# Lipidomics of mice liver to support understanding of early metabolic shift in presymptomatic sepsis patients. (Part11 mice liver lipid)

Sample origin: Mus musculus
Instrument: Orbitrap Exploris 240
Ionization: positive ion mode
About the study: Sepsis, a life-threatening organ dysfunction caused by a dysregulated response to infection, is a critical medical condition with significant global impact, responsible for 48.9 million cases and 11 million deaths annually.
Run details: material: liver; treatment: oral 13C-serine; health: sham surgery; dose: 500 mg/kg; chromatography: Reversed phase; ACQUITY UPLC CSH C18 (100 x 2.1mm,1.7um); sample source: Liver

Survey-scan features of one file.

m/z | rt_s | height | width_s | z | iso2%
662.322 | 114 | 4.3e5 | 4 | 1 | -
506.362 | 114 | 1.5e5 | 5 | - | -
546.353 | 114 | 1.2e6 | 4 | 1 | 7
427.303 | 114 | 6.6e5 | 3 | 1 | -
608.323 | 114 | 4.7e5 | 4 | 1 | -
450.379 | 114 | 2.2e5 | 3 | - | -
562.327 | 114 | 1.8e5 | 4 | 1 | -
387.310 | 115 | 3.0e5 | 4 | 1 | -
454.389 | 116 | 8.7e5 | 4 | 1 | -
584.473 | 116 | 1.4e5 | 4 | - | -
326.305 | 117 | 2.1e5 | 4 | - | -
271.206 | 118 | 8.4e5 | 3 | - | -
550.387 | 118 | 7.7e5 | 5 | - | -
268.219 | 118 | 7.5e5 | 3 | - | -
331.227 | 118 | 7.4e5 | 3 | - | -
213.164 | 118 | 4.7e5 | 3 | - | -
201.164 | 118 | 3.4e5 | 3 | - | -
523.097 | 118 | 2.6e5 | 3 | - | -
304.300 | 119 | 2.4e5 | 61 | - | -
232.928 | 119 | 2.2e5 | 62 | - | -
375.094 | 120 | 1.3e6 | 4 | 1 | -
224.063 | 120 | 7.0e5 | 4 | - | -
303.232 | 120 | 6.4e5 | 5 | - | -
610.238 | 120 | 6.1e5 | 3 | - | -
281.053 | 120 | 6.0e5 | 4 | - | -
248.059 | 120 | 4.9e5 | 4 | - | -
503.107 | 120 | 3.7e5 | 4 | - | -
227.450 | 120 | 3.1e5 | 5 | - | -
285.010 | 120 | 2.5e5 | 3 | - | -
225.131 | 120 | 2.1e5 | 5 | - | -
297.082 | 120 | 1.4e6 | 4 | 1 | -
225.043 | 120 | 1.3e6 | 4 | - | -
299.062 | 120 | 1.1e6 | 4 | - | -
580.192 | 120 | 5.7e5 | 4 | - | -
225.061 | 120 | 4.9e5 | 3 | - | -
581.189 | 120 | 4.9e5 | 3 | - | -
227.022 | 120 | 4.4e5 | 4 | - | -
504.306 | 120 | 4.1e5 | 4 | - | -
267.000 | 120 | 2.5e5 | 5 | - | -
258.098 | 120 | 2.3e5 | 8 | - | -
848.514 | 120 | 1.9e5 | 9 | - | -
203.086 | 121 | 1.2e6 | 4 | - | -
540.447 | 121 | 2.2e5 | 6 | - | -
367.194 | 122 | 8.1e5 | 3 | - | -
435.182 | 122 | 5.5e5 | 3 | - | -
523.324 | 122 | 5.1e5 | 4 | - | -
546.400 | 122 | 1.3e6 | 4 | 1 | -
574.431 | 122 | 1.2e6 | 4 | 1 | -
539.298 | 122 | 2.7e5 | 2 | - | -
449.262 | 123 | 4.2e5 | 7 | 1 | -
415.237 | 123 | 2.4e5 | 3 | - | -
270.316 | 123 | 2.3e5 | 3 | - | -
328.285 | 123 | 2.1e5 | 3 | - | -
321.242 | 124 | 2.8e5 | 3 | - | -
480.406 | 124 | 1.5e5 | 5 | - | -
285.221 | 124 | 1.1e6 | 6 | - | -
267.211 | 124 | 4.0e5 | 8 | - | -
508.340 | 125 | 1.7e5 | 3 | - | -
452.394 | 126 | 1.7e5 | 12 | 1 | -
350.893 | 126 | 1.8e5 | 5 | - | -
282.279 | 126 | 1.6e5 | 7 | 1 | -
713.610 | 128 | 6.7e5 | 6 | - | -
728.622 | 128 | 5.3e5 | 6 | - | -
499.189 | 129 | 6.1e5 | 5 | 1 | -
791.453 | 129 | 3.2e5 | 5 | 1 | 27
236.168 | 129 | 2.9e5 | 7 | - | -
551.214 | 129 | 1.5e5 | 5 | - | -
685.520 | 130 | 1.2e6 | 3 | 1 | 8
713.511 | 130 | 1.2e6 | 3 | 1 | 10
735.485 | 130 | 9.0e5 | 3 | 1 | 32
797.476 | 130 | 7.0e5 | 5 | 1 | 18
515.396 | 130 | 6.9e5 | 3 | 2 | -
307.227 | 130 | 6.0e5 | 7 | 1 | -
399.259 | 130 | 4.6e5 | 5 | 1 | 10
769.472 | 130 | 4.3e5 | 3 | 1 | -
401.247 | 130 | 4.2e5 | 5 | 1 | -
729.536 | 130 | 4.2e5 | 3 | 1 | 34
875.471 | 130 | 3.2e5 | 5 | 1 | -
369.240 | 130 | 3.0e5 | 5 | 1 | -
729.485 | 130 | 2.2e5 | 3 | - | -
545.195 | 130 | 2.2e5 | 5 | 1 | -
515.162 | 130 | 2.0e5 | 3 | - | -
726.471 | 130 | 1.9e5 | 3 | 1 | -
813.501 | 130 | 1.7e5 | 3 | 1 | -
313.274 | 130 | 1.1e6 | 4 | 1 | -
483.226 | 130 | 9.8e5 | 5 | 1 | -
331.284 | 130 | 8.7e5 | 4 | 1 | -
717.546 | 130 | 8.5e5 | 5 | 1 | -
712.590 | 130 | 7.1e5 | 4 | - | -
714.473 | 130 | 6.4e5 | 3 | 1 | 11
706.506 | 130 | 6.1e5 | 5 | - | -
683.543 | 130 | 5.2e5 | 4 | 1 | -
371.240 | 130 | 4.7e5 | 6 | 1 | -
762.504 | 130 | 3.9e5 | 3 | 1 | -
798.426 | 130 | 3.2e5 | 3 | 1 | -
819.457 | 130 | 2.8e5 | 5 | 1 | -
496.340 | 130 | 2.4e5 | 5 | 1 | -
815.477 | 130 | 2.4e5 | 4 | 1 | -
331.248 | 130 | 2.3e5 | 5 | 1 | -
712.515 | 130 | 2.3e5 | 3 | - | -
437.219 | 130 | 2.2e5 | 6 | 1 | -
425.222 | 130 | 2.2e5 | 3 | - | -
669.547 | 130 | 2.1e5 | 4 | 1 | -
704.585 | 130 | 1.9e5 | 4 | 1 | -
820.408 | 130 | 1.8e5 | 3 | - | -
654.332 | 130 | 1.8e5 | 5 | 1 | -
447.099 | 130 | 1.8e5 | 3 | - | -
716.550 | 130 | 1.6e5 | 5 | - | -
736.453 | 130 | 1.6e5 | 3 | - | -
771.530 | 130 | 1.4e5 | 4 | 1 | -
538.387 | 131 | 3.6e5 | 5 | - | -
567.177 | 131 | 2.9e5 | 6 | 1 | -
473.196 | 131 | 2.3e5 | 6 | 1 | 50
733.518 | 131 | 2.0e5 | 4 | 1 | -
711.593 | 131 | 1.9e5 | 4 | - | -
570.458 | 131 | 1.5e5 | 50 | - | -
865.444 | 131 | 1.4e5 | 5 | - | -
354.300 | 132 | 2.2e5 | 4 | - | -
505.206 | 132 | 1.4e5 | 5 | - | -
742.637 | 132 | 1.4e6 | 7 | 1 | -
741.640 | 132 | 3.3e5 | 7 | - | -
673.471 | 132 | 2.5e5 | 3 | - | -
729.626 | 132 | 2.1e5 | 4 | - | -
467.199 | 132 | 1.9e5 | 7 | - | -
741.458 | 132 | 1.8e5 | 3 | - | -
727.598 | 132 | 1.7e5 | 6 | - | -
449.262 | 132 | 1.7e5 | 7 | - | -
408.309 | 133 | 5.0e5 | 3 | 1 | -
614.143 | 133 | 1.6e5 | 11 | - | -
250.178 | 133 | 1.5e5 | 4 | - | -
431.384 | 133 | 1.2e6 | 3 | 1 | -
228.196 | 133 | 7.6e5 | 4 | 1 | -
459.416 | 133 | 6.7e5 | 4 | 1 | -
445.400 | 133 | 4.8e5 | 3 | 1 | -
411.182 | 133 | 2.3e5 | 4 | - | -
343.195 | 133 | 1.6e5 | 3 | - | -
355.070 | 134 | 7.7e5 | 4 | 1 | 14
424.283 | 134 | 2.4e5 | 3 | 1 | -
476.216 | 134 | 2.1e5 | 4 | - | -
448.185 | 134 | 2.0e5 | 4 | - | -
484.417 | 135 | 1.9e5 | 4 | - | -
477.217 | 135 | 1.4e5 | 3 | - | -
690.141 | 135 | 1.6e5 | 4 | 1 | 48
540.124 | 136 | 3.4e5 | 6 | 1 | 29
523.097 | 136 | 2.0e5 | 5 | 1 | 42
350.893 | 136 | 1.9e5 | 8 | - | -
568.156 | 136 | 1.5e5 | 5 | - | -
538.387 | 138 | 7.2e5 | 7 | 1 | 7
424.415 | 141 | 7.6e5 | 4 | 1 | -
463.131 | 141 | 1.9e5 | 5 | - | -
480.158 | 141 | 1.6e5 | 3 | - | -
371.240 | 142 | 7.9e5 | 5 | 1 | -
943.715 | 142 | 4.6e5 | 3 | 1 | 16
560.369 | 142 | 4.2e5 | 3 | 1 | -
236.168 | 142 | 3.8e5 | 6 | - | -
587.389 | 142 | 3.1e5 | 4 | 1 | -
546.353 | 142 | 3.0e5 | 3 | 1 | -
353.266 | 142 | 2.2e5 | 4 | - | -
959.689 | 142 | 2.0e5 | 4 | 1 | -
342.161 | 142 | 1.6e5 | 5 | - | -
387.182 | 143 | 1.3e6 | 4 | 1 | -
319.194 | 143 | 9.5e5 | 4 | 1 | -
214.918 | 143 | 8.3e5 | 4 | - | -
337.167 | 143 | 6.7e5 | 4 | 1 | 42
466.426 | 143 | 6.4e5 | 4 | 1 | -
751.374 | 143 | 6.0e5 | 4 | 1 | 14
455.169 | 143 | 5.9e5 | 4 | 1 | -
667.410 | 143 | 5.6e5 | 3 | 1 | 24
405.155 | 143 | 4.6e5 | 4 | 1 | 38
232.928 | 143 | 4.5e5 | 4 | - | -
517.140 | 143 | 4.2e5 | 5 | 1 | 65
689.404 | 143 | 3.9e5 | 4 | 1 | -
394.217 | 143 | 3.8e5 | 4 | 1 | -
467.163 | 143 | 3.7e5 | 3 | - | -
451.185 | 143 | 3.5e5 | 3 | 1 | -
701.360 | 143 | 3.5e5 | 3 | 1 | 49
917.622 | 143 | 3.4e5 | 3 | 1 | -
467.125 | 143 | 3.4e5 | 3 | 1 | 43
255.944 | 143 | 3.1e5 | 4 | - | -
645.503 | 143 | 3.1e5 | 4 | 1 | -
985.611 | 143 | 3.1e5 | 4 | 1 | -
599.434 | 143 | 3.1e5 | 3 | 1 | -
341.185 | 143 | 2.9e5 | 3 | - | -
331.248 | 143 | 2.9e5 | 5 | 1 | -
325.211 | 143 | 2.8e5 | 3 | - | -
755.398 | 143 | 2.7e5 | 4 | 1 | 38
927.659 | 143 | 2.7e5 | 3 | 1 | -
621.417 | 143 | 2.6e5 | 3 | - | -
493.233 | 143 | 2.1e5 | 3 | - | -
403.156 | 143 | 2.1e5 | 4 | - | -
693.426 | 143 | 2.1e5 | 3 | 1 | -
210.110 | 143 | 2.1e5 | 4 | - | -
663.514 | 143 | 2.1e5 | 3 | 1 | -
653.435 | 143 | 1.9e5 | 3 | - | -
687.412 | 143 | 1.9e5 | 4 | 1 | -
467.205 | 143 | 1.8e5 | 4 | - | -
465.125 | 143 | 1.8e5 | 4 | - | -
379.282 | 143 | 1.8e5 | 4 | - | -
984.609 | 143 | 1.7e5 | 3 | - | -
813.345 | 143 | 1.6e5 | 4 | 1 | -
